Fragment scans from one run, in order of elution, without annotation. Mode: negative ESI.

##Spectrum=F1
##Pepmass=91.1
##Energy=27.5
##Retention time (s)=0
productMz: 91.0, y: 1000
productMz: 88.9, y: 57
productMz: 70.9, y: 55
productMz: 59.1, y: 54
END

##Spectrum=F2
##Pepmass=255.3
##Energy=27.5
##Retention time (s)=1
productMz: 236.8, y: 1000
productMz: 255.2, y: 287
productMz: 238.0, y: 193
productMz: 167.4, y: 163
productMz: 245.8, y: 149
productMz: 211.0, y: 93
productMz: 153.1, y: 58
productMz: 141.1, y: 58
productMz: 235.7, y: 57
productMz: 247.5, y: 56
productMz: 253.7, y: 47
productMz: 221.8, y: 43
END

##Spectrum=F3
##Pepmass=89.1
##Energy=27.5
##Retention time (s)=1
productMz: 89.1, y: 1000
productMz: 88.0, y: 59
END

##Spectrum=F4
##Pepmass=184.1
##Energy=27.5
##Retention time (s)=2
productMz: 139.0, y: 1000
productMz: 89.0, y: 566
productMz: 164.9, y: 394
productMz: 167.1, y: 224
productMz: 120.9, y: 152
productMz: 101.0, y: 151
productMz: 165.9, y: 111
productMz: 141.1, y: 104
productMz: 155.1, y: 104
productMz: 57.1, y: 83
productMz: 95.0, y: 50
productMz: 137.5, y: 49
END

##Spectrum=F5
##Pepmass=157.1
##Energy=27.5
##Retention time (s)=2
productMz: 157.0, y: 1000
productMz: 113.0, y: 90
productMz: 139.1, y: 39
productMz: 137.9, y: 13
productMz: 140.1, y: 11
productMz: 100.9, y: 10
productMz: 129.0, y: 10
productMz: 84.9, y: 9
productMz: 111.0, y: 8
productMz: 86.0, y: 7
productMz: 116.1, y: 7
productMz: 111.8, y: 6
END

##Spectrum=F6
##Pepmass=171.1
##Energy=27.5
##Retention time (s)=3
productMz: 171.1, y: 1000
productMz: 126.9, y: 366
productMz: 153.1, y: 338
productMz: 125.1, y: 62
productMz: 154.1, y: 55
productMz: 99.1, y: 52
productMz: 113.1, y: 32
productMz: 128.0, y: 28
productMz: 151.9, y: 27
productMz: 71.0, y: 21
productMz: 107.3, y: 21
productMz: 79.0, y: 17
END

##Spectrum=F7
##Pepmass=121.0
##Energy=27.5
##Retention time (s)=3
productMz: 120.9, y: 1000
productMz: 76.8, y: 29
productMz: 92.9, y: 12
END

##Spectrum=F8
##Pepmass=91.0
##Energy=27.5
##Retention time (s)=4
productMz: 90.9, y: 1000
productMz: 71.0, y: 68
productMz: 58.9, y: 44
productMz: 88.9, y: 16
END

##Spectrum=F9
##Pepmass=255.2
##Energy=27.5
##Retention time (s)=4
productMz: 237.0, y: 1000
productMz: 255.3, y: 480
productMz: 237.8, y: 237
productMz: 232.9, y: 142
productMz: 235.8, y: 127
productMz: 211.1, y: 78
productMz: 136.9, y: 51
END

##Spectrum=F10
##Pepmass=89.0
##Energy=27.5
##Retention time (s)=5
productMz: 88.9, y: 1000
productMz: 88.0, y: 85
END

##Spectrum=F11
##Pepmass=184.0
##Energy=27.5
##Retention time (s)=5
productMz: 139.0, y: 1000
productMz: 165.0, y: 420
productMz: 88.9, y: 297
productMz: 140.0, y: 153
productMz: 101.0, y: 96
productMz: 166.1, y: 78
productMz: 112.9, y: 73
productMz: 140.9, y: 68
productMz: 155.1, y: 66
productMz: 69.0, y: 58
productMz: 85.2, y: 57
productMz: 122.0, y: 56
productMz: 109.0, y: 53
productMz: 178.4, y: 50
END

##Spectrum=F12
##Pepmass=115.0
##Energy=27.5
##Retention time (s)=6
productMz: 115.0, y: 1000
productMz: 97.2, y: 18
productMz: 71.1, y: 13
END

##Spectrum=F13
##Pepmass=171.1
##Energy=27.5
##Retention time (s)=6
productMz: 171.1, y: 1000
productMz: 153.0, y: 298
productMz: 127.1, y: 266
productMz: 124.9, y: 82
productMz: 126.1, y: 66
productMz: 151.9, y: 45
productMz: 154.1, y: 26
productMz: 87.0, y: 19
productMz: 106.1, y: 15
productMz: 110.8, y: 13
productMz: 105.1, y: 12
END

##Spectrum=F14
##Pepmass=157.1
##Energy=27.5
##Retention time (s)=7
productMz: 157.0, y: 1000
productMz: 113.1, y: 76
productMz: 139.1, y: 73
productMz: 112.2, y: 28
productMz: 111.1, y: 21
productMz: 101.9, y: 14
productMz: 141.7, y: 12
productMz: 127.2, y: 11
productMz: 100.9, y: 9
productMz: 95.1, y: 7
productMz: 113.9, y: 6
END

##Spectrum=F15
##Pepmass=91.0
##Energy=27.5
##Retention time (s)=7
productMz: 90.9, y: 1000
productMz: 71.0, y: 100
productMz: 59.0, y: 45
productMz: 88.9, y: 20
END

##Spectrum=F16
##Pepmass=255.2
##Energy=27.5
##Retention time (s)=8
productMz: 236.9, y: 1000
productMz: 255.2, y: 484
productMz: 210.9, y: 116
productMz: 246.2, y: 107
productMz: 228.1, y: 90
productMz: 129.2, y: 80
productMz: 235.8, y: 77
productMz: 237.9, y: 76
productMz: 195.2, y: 72
productMz: 227.2, y: 64
productMz: 193.0, y: 62
productMz: 178.8, y: 46
productMz: 234.4, y: 46
END

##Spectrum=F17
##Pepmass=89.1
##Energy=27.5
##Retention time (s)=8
productMz: 88.9, y: 1000
productMz: 87.9, y: 85
END

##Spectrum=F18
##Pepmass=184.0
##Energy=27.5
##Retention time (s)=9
productMz: 139.0, y: 1000
productMz: 165.0, y: 460
productMz: 89.0, y: 405
productMz: 167.1, y: 251
productMz: 109.1, y: 221
productMz: 101.0, y: 188
productMz: 140.2, y: 183
productMz: 154.9, y: 146
productMz: 69.0, y: 135
productMz: 121.0, y: 107
productMz: 111.0, y: 94
productMz: 123.2, y: 85
productMz: 124.2, y: 57
productMz: 92.1, y: 54
END

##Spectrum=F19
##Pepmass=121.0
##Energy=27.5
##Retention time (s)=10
productMz: 121.0, y: 1000
productMz: 77.1, y: 25
END

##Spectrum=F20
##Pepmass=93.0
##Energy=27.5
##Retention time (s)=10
productMz: 92.9, y: 1000
END

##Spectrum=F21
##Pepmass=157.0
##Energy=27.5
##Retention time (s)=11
productMz: 157.0, y: 1000
productMz: 113.1, y: 83
productMz: 139.0, y: 51
productMz: 111.1, y: 21
productMz: 112.3, y: 17
productMz: 116.9, y: 13
productMz: 138.0, y: 12
productMz: 87.0, y: 7
productMz: 155.0, y: 5
END

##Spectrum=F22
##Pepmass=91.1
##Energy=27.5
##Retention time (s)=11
productMz: 90.9, y: 1000
productMz: 70.9, y: 63
productMz: 59.1, y: 41
productMz: 88.9, y: 31
END

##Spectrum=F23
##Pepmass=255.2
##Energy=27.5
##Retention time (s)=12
productMz: 236.9, y: 1000
productMz: 255.4, y: 260
productMz: 238.0, y: 154
productMz: 233.6, y: 80
productMz: 247.1, y: 72
productMz: 149.1, y: 54
productMz: 253.6, y: 47
productMz: 212.1, y: 47
END

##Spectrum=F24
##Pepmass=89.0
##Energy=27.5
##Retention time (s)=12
productMz: 88.9, y: 1000
END

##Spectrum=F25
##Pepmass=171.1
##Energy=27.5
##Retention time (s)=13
productMz: 171.1, y: 1000
productMz: 127.0, y: 276
productMz: 153.1, y: 198
productMz: 126.0, y: 41
productMz: 151.8, y: 39
productMz: 125.1, y: 31
productMz: 143.1, y: 13
END

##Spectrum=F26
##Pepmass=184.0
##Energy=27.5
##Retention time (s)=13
productMz: 139.0, y: 1000
productMz: 89.0, y: 306
productMz: 167.0, y: 262
productMz: 140.0, y: 213
productMz: 141.1, y: 203
productMz: 165.0, y: 186
productMz: 166.1, y: 131
productMz: 109.1, y: 118
productMz: 69.0, y: 107
productMz: 147.3, y: 68
productMz: 125.9, y: 65
productMz: 111.1, y: 63
productMz: 57.0, y: 60
productMz: 101.1, y: 53
END

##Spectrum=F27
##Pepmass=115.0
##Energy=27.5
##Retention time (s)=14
productMz: 115.0, y: 1000
productMz: 97.1, y: 24
productMz: 71.1, y: 16
END

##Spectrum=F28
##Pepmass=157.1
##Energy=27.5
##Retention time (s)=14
productMz: 157.0, y: 1000
productMz: 138.9, y: 61
productMz: 111.3, y: 32
productMz: 113.1, y: 25
productMz: 94.9, y: 13
productMz: 116.9, y: 8
productMz: 112.0, y: 7
END

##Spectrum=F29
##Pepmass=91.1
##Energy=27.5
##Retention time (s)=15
productMz: 90.8, y: 1000
productMz: 58.9, y: 50
productMz: 71.1, y: 42
productMz: 89.0, y: 25
productMz: 75.0, y: 7
END

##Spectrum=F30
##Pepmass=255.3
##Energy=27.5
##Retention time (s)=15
productMz: 236.9, y: 1000
productMz: 210.9, y: 195
productMz: 237.9, y: 178
productMz: 255.4, y: 157
productMz: 233.0, y: 119
productMz: 193.1, y: 57
productMz: 235.7, y: 55
productMz: 166.8, y: 53
productMz: 244.9, y: 52
productMz: 238.9, y: 44
productMz: 228.9, y: 41
END

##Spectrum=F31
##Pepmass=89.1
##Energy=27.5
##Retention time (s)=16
productMz: 88.8, y: 1000
productMz: 59.1, y: 5
END

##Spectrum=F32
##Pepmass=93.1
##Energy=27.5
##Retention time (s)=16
productMz: 92.9, y: 1000
END

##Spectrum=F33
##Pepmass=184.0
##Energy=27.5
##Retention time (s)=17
productMz: 139.0, y: 1000
productMz: 165.1, y: 551
productMz: 88.8, y: 395
productMz: 56.9, y: 198
productMz: 155.1, y: 179
productMz: 166.1, y: 159
productMz: 139.9, y: 143
productMz: 125.0, y: 139
productMz: 123.0, y: 138
productMz: 101.0, y: 118
productMz: 147.0, y: 111
productMz: 109.0, y: 80
productMz: 113.1, y: 73
productMz: 168.0, y: 70
END

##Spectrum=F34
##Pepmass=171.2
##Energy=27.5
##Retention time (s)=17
productMz: 171.1, y: 1000
productMz: 127.0, y: 337
productMz: 153.1, y: 292
productMz: 125.0, y: 150
productMz: 154.2, y: 49
productMz: 126.4, y: 44
productMz: 152.0, y: 44
productMz: 142.1, y: 36
productMz: 139.9, y: 30
productMz: 138.9, y: 24
productMz: 128.0, y: 24
productMz: 111.4, y: 18
END

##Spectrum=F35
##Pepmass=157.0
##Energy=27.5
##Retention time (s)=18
productMz: 157.0, y: 1000
productMz: 113.1, y: 52
productMz: 139.1, y: 46
productMz: 112.3, y: 24
productMz: 129.0, y: 16
productMz: 58.0, y: 10
productMz: 127.0, y: 9
productMz: 115.0, y: 7
productMz: 128.1, y: 6
productMz: 113.9, y: 6
END

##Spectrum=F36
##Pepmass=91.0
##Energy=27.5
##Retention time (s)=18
productMz: 90.9, y: 1000
productMz: 71.0, y: 47
productMz: 59.0, y: 42
productMz: 88.9, y: 20
END

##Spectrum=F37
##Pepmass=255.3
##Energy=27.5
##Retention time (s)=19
productMz: 237.0, y: 1000
productMz: 255.5, y: 378
productMz: 236.1, y: 142
productMz: 213.2, y: 107
productMz: 237.9, y: 55
productMz: 211.1, y: 46
END

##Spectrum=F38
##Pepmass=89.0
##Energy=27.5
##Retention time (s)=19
productMz: 88.9, y: 1000
productMz: 88.0, y: 77
END

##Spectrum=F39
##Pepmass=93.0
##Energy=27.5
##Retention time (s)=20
productMz: 92.9, y: 1000
END

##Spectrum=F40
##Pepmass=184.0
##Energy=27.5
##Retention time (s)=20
productMz: 139.0, y: 1000
productMz: 165.1, y: 848
productMz: 88.9, y: 410
productMz: 166.1, y: 170
productMz: 167.2, y: 159
productMz: 101.1, y: 96
productMz: 110.1, y: 88
productMz: 69.1, y: 84
productMz: 155.2, y: 82
productMz: 91.9, y: 81
productMz: 122.1, y: 74
productMz: 150.7, y: 72
productMz: 57.0, y: 68
productMz: 143.1, y: 58
END

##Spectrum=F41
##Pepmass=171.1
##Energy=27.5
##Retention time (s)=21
productMz: 171.1, y: 1000
productMz: 127.1, y: 263
productMz: 153.1, y: 139
productMz: 152.3, y: 71
productMz: 125.1, y: 56
productMz: 126.1, y: 39
productMz: 109.1, y: 34
productMz: 155.1, y: 29
productMz: 112.3, y: 21
productMz: 154.2, y: 21
productMz: 128.2, y: 17
productMz: 99.2, y: 12
productMz: 139.0, y: 12
END

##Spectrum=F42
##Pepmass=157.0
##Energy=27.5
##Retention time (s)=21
productMz: 157.1, y: 1000
productMz: 112.8, y: 92
productMz: 139.1, y: 48
productMz: 115.0, y: 15
productMz: 111.0, y: 12
productMz: 124.9, y: 12
productMz: 128.9, y: 10
productMz: 101.0, y: 8
productMz: 127.9, y: 7
productMz: 113.9, y: 5
END

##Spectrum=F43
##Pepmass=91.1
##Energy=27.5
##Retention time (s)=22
productMz: 91.0, y: 1000
productMz: 89.0, y: 34
productMz: 71.0, y: 32
productMz: 59.0, y: 28
END

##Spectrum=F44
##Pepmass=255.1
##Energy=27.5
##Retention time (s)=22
productMz: 236.9, y: 1000
productMz: 255.1, y: 433
productMz: 237.9, y: 135
productMz: 210.9, y: 122
productMz: 193.1, y: 76
productMz: 226.4, y: 57
productMz: 209.9, y: 50
productMz: 245.1, y: 47
END

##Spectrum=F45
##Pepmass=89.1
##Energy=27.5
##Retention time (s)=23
productMz: 88.9, y: 1000
productMz: 70.9, y: 7
END

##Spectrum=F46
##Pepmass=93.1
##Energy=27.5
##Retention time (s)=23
productMz: 92.9, y: 1000
END

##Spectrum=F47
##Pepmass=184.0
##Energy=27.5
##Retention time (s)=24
productMz: 139.1, y: 1000
productMz: 89.0, y: 740
productMz: 164.9, y: 331
productMz: 165.9, y: 260
productMz: 141.0, y: 208
productMz: 101.0, y: 206
productMz: 167.1, y: 160
productMz: 69.2, y: 104
productMz: 140.2, y: 101
productMz: 109.1, y: 98
productMz: 110.0, y: 79
productMz: 70.9, y: 70
productMz: 157.0, y: 66
productMz: 125.1, y: 65
END

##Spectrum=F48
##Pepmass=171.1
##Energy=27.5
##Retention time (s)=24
productMz: 171.0, y: 1000
productMz: 127.0, y: 136
productMz: 153.0, y: 134
productMz: 127.9, y: 38
productMz: 125.9, y: 37
productMz: 154.0, y: 33
productMz: 99.3, y: 32
productMz: 113.0, y: 25
productMz: 130.1, y: 16
productMz: 142.8, y: 16
productMz: 129.0, y: 13
productMz: 124.1, y: 12
productMz: 86.7, y: 12
productMz: 151.3, y: 11
END

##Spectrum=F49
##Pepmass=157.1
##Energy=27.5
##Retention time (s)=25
productMz: 157.1, y: 1000
productMz: 113.0, y: 95
productMz: 138.6, y: 48
productMz: 139.2, y: 42
productMz: 112.1, y: 18
productMz: 99.0, y: 13
productMz: 86.9, y: 11
productMz: 127.0, y: 10
productMz: 95.1, y: 10
productMz: 130.1, y: 8
productMz: 129.1, y: 6
productMz: 97.1, y: 5
END

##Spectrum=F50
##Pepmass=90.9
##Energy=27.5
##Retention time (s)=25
productMz: 91.0, y: 1000
productMz: 70.9, y: 63
productMz: 59.0, y: 51
productMz: 88.9, y: 27
END

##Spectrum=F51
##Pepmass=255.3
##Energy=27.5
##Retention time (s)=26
productMz: 237.0, y: 1000
productMz: 255.2, y: 418
productMz: 247.4, y: 94
productMz: 211.1, y: 84
productMz: 210.2, y: 46
END

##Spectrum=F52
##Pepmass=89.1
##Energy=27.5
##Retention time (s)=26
productMz: 89.0, y: 1000
productMz: 88.1, y: 110
END

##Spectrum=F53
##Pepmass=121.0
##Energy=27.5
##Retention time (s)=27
productMz: 121.1, y: 1000
productMz: 76.9, y: 32
productMz: 78.0, y: 16
productMz: 101.1, y: 10
END

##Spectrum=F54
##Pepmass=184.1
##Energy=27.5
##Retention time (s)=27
productMz: 139.0, y: 1000
productMz: 88.9, y: 528
productMz: 165.0, y: 477
productMz: 141.0, y: 267
productMz: 101.0, y: 170
productMz: 140.1, y: 154
productMz: 128.9, y: 100
productMz: 91.9, y: 85
productMz: 165.9, y: 85
productMz: 168.1, y: 74
productMz: 183.9, y: 74
productMz: 93.1, y: 57
productMz: 167.0, y: 56
productMz: 109.1, y: 44
END

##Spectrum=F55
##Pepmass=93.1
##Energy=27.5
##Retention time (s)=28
productMz: 92.9, y: 1000
END

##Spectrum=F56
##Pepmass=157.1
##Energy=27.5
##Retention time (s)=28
productMz: 157.0, y: 1000
productMz: 138.9, y: 79
productMz: 113.0, y: 52
productMz: 110.9, y: 24
productMz: 129.0, y: 14
productMz: 114.1, y: 14
productMz: 116.9, y: 13
productMz: 112.0, y: 8
productMz: 126.9, y: 7
productMz: 99.0, y: 6
END

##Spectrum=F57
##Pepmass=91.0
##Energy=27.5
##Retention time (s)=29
productMz: 90.9, y: 1000
productMz: 71.0, y: 59
productMz: 89.0, y: 47
productMz: 58.9, y: 44
END

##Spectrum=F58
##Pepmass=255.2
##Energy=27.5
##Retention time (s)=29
productMz: 237.0, y: 1000
productMz: 255.2, y: 626
productMz: 235.8, y: 196
productMz: 237.9, y: 182
productMz: 210.8, y: 150
productMz: 88.0, y: 76
productMz: 231.9, y: 54
productMz: 193.2, y: 52
productMz: 137.1, y: 51
productMz: 246.1, y: 46
END

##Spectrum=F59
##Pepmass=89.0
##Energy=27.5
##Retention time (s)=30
productMz: 88.9, y: 1000
productMz: 58.9, y: 9
END

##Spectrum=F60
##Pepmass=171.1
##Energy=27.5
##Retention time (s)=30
productMz: 171.1, y: 1000
productMz: 127.1, y: 250
productMz: 153.1, y: 195
productMz: 152.1, y: 78
productMz: 125.9, y: 53
productMz: 109.0, y: 25
productMz: 125.0, y: 24
productMz: 128.0, y: 23
productMz: 154.1, y: 18
productMz: 111.2, y: 13
productMz: 143.1, y: 12
productMz: 140.9, y: 12
productMz: 97.2, y: 11
productMz: 144.0, y: 11
END

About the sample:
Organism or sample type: Rattus norvegicus
MS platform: Thermo Q Exactive Orbitrap
Method: negative mode, reversed phase C18-PFP
Material: brain tissue
Sample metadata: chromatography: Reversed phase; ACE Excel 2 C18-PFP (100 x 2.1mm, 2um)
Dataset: Cocaine administration and withdrawal
Repository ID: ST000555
